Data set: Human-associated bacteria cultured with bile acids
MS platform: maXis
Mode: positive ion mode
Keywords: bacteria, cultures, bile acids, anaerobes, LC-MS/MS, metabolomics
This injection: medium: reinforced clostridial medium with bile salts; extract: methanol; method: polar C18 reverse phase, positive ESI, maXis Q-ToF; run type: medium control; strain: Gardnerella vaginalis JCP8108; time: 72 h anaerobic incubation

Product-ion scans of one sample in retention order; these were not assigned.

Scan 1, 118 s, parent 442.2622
86.077 30
116.017 4
127.071 5
129.050 5
133.045 20
136.062 4
171.068 5
185.151 13
188.059 5
213.078 16
230.103 100
231.107 9
244.119 6
245.100 6

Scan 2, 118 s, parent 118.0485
89.021 11
90.026 20
91.035 100
92.040 5
96.980 4
103.036 6
116.049 3
118.048 54

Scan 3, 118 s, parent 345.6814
84.063 17
86.077 57
116.053 28
127.069 16
129.089 35
130.072 21
155.069 22
157.083 27
171.067 16
173.115 35
183.100 78
201.112 100
205.089 22
262.134 22

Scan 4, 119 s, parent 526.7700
86.044 20
110.052 62
146.045 24
179.105 19
189.082 23
203.092 100
223.143 19
226.109 27
244.154 39
251.138 34
286.134 20
366.171 21
379.210 19
424.715 36

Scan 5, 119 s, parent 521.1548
84.024 27
130.033 24
146.012 100
171.063 9
186.109 9
190.062 9
213.082 10
217.054 69
219.047 16
230.128 12
241.072 38
244.115 12
245.048 51
259.082 37

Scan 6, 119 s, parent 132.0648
77.017 14
87.074 7
89.020 12
90.028 11
90.884 12
90.956 12
91.036 20
103.037 13
105.052 23
115.037 41
116.045 12
117.041 100
130.049 88
132.062 15

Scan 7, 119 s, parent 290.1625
84.060 45
86.076 60
110.055 33
115.033 18
129.087 37
131.066 32
132.086 100
143.101 43
171.101 15
186.112 28
189.107 19
200.063 14
219.150 14
222.111 13

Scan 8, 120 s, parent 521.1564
84.026 15
86.078 14
100.004 14
102.037 11
130.034 25
146.013 100
147.014 9
148.047 26
217.052 44
241.070 18
244.116 11
245.050 32
259.086 21
260.078 11

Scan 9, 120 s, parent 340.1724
84.061 50
86.041 79
86.078 50
110.053 100
120.064 57
129.086 25
132.063 50
147.062 33
155.073 45
244.161 28
266.116 56
288.100 39
305.130 46
323.142 86

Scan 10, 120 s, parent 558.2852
147.059 29
171.063 65
172.067 24
188.062 18
201.113 14
247.108 24
260.147 22
284.149 40
300.132 15
302.185 15
384.219 15
393.193 16
417.174 17
430.224 100

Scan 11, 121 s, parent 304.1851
84.063 12
98.042 24
116.053 13
129.086 37
132.089 12
136.046 38
145.082 19
171.062 15
175.072 16
200.095 20
217.122 50
218.127 19
244.134 12
245.118 100

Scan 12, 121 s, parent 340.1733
86.041 47
86.078 28
110.053 100
120.062 41
130.032 25
132.062 19
155.076 45
159.060 19
227.094 21
244.119 21
249.088 28
266.119 61
305.126 28
323.139 47

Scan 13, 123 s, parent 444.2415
86.076 29
130.034 9
133.046 18
147.062 46
148.063 7
171.062 9
173.119 14
185.151 15
213.073 22
227.091 11
230.102 100
231.106 15
244.118 33
245.118 11

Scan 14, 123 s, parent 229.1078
84.025 36
86.077 60
87.081 5
116.054 100
117.057 4
129.085 6
136.939 5
141.086 5
181.051 3
183.097 8
206.980 4
211.096 3
225.027 4
225.151 3

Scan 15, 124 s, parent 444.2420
84.026 6
86.077 21
129.087 18
130.035 20
133.045 6
147.063 47
173.118 22
188.062 5
213.076 14
227.091 19
230.103 64
244.119 100
245.125 12
246.123 12

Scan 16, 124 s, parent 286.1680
84.026 13
84.062 50
86.078 38
102.042 15
116.054 14
120.063 18
127.071 100
129.086 49
143.101 23
155.065 31
173.079 13
188.023 17
194.080 14
229.150 43

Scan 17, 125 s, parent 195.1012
77.019 8
84.061 6
98.042 100
99.044 7
107.032 24
109.059 11
110.960 7
135.029 49
147.097 7
152.067 11
154.059 10
172.949 8
185.087 7
195.100 64

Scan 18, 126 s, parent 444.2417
86.077 18
129.085 5
130.034 19
147.061 52
148.063 6
173.115 31
174.117 4
185.152 7
198.112 4
213.077 9
227.090 10
230.102 29
244.119 100
245.122 12

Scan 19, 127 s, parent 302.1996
84.026 20
84.061 8
86.077 100
87.080 14
100.057 18
110.045 9
113.056 15
120.067 12
129.085 12
145.083 13
171.061 9
183.103 9
187.133 8
245.122 8

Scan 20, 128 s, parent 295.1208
84.024 30
85.066 15
102.036 29
110.053 15
120.064 100
129.084 14
146.012 38
166.070 39
177.092 18
187.095 18
209.080 15
225.079 20
230.133 17
231.100 51

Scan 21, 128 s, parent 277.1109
84.025 45
84.063 35
86.077 47
91.035 52
100.005 28
107.032 20
110.055 39
112.005 70
120.064 39
130.016 47
136.060 43
146.012 73
158.013 100
175.077 22

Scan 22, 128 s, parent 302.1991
83.041 12
84.026 26
84.062 13
86.078 100
110.054 20
113.054 9
136.066 8
139.037 12
156.064 20
162.062 8
169.121 14
195.102 10
199.169 20
233.139 9

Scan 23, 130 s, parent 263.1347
84.025 23
84.061 18
86.077 100
87.080 6
110.054 14
126.038 4
129.086 7
130.033 6
132.087 8
133.013 5
139.988 4
166.075 5
167.069 11
170.104 4

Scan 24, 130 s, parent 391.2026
86.076 37
129.048 17
164.093 27
177.088 22
189.075 49
212.117 28
216.113 37
230.127 100
307.159 33
309.172 34
310.171 19
339.182 23
355.176 25
357.195 23

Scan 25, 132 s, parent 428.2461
84.025 13
84.061 24
86.078 38
110.054 11
114.050 23
120.064 11
129.086 19
130.033 30
136.059 12
147.061 77
155.067 21
157.118 37
227.093 17
244.120 100

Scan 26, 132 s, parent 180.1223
84.062 100
85.059 11
86.077 44
87.084 10
97.952 47
110.042 10
113.945 13
118.072 17
119.032 15
122.038 9
127.030 10
127.066 10
129.087 28
141.942 18

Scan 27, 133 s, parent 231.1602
84.025 28
84.060 3
86.077 67
87.083 4
114.041 3
116.054 100
117.056 3
118.069 5
127.071 3
130.082 2
132.086 8
138.078 5
160.913 3
175.105 3

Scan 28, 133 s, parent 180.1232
84.062 100
86.077 10
95.025 12
95.041 9
105.015 9
118.928 9
122.069 9
129.055 9
138.035 9
146.021 11
153.003 9
153.056 14
154.003 9
157.004 9

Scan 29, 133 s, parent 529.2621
115.069 23
127.070 35
129.088 29
155.071 49
173.116 16
187.060 29
187.094 100
188.096 20
194.151 14
203.091 28
239.081 15
244.117 67
286.129 22
329.108 15

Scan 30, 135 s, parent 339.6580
84.062 22
86.041 21
110.054 44
120.064 100
129.087 29
130.034 35
147.060 19
155.079 23
171.062 24
175.106 40
177.089 36
266.115 60
305.128 28
323.139 48
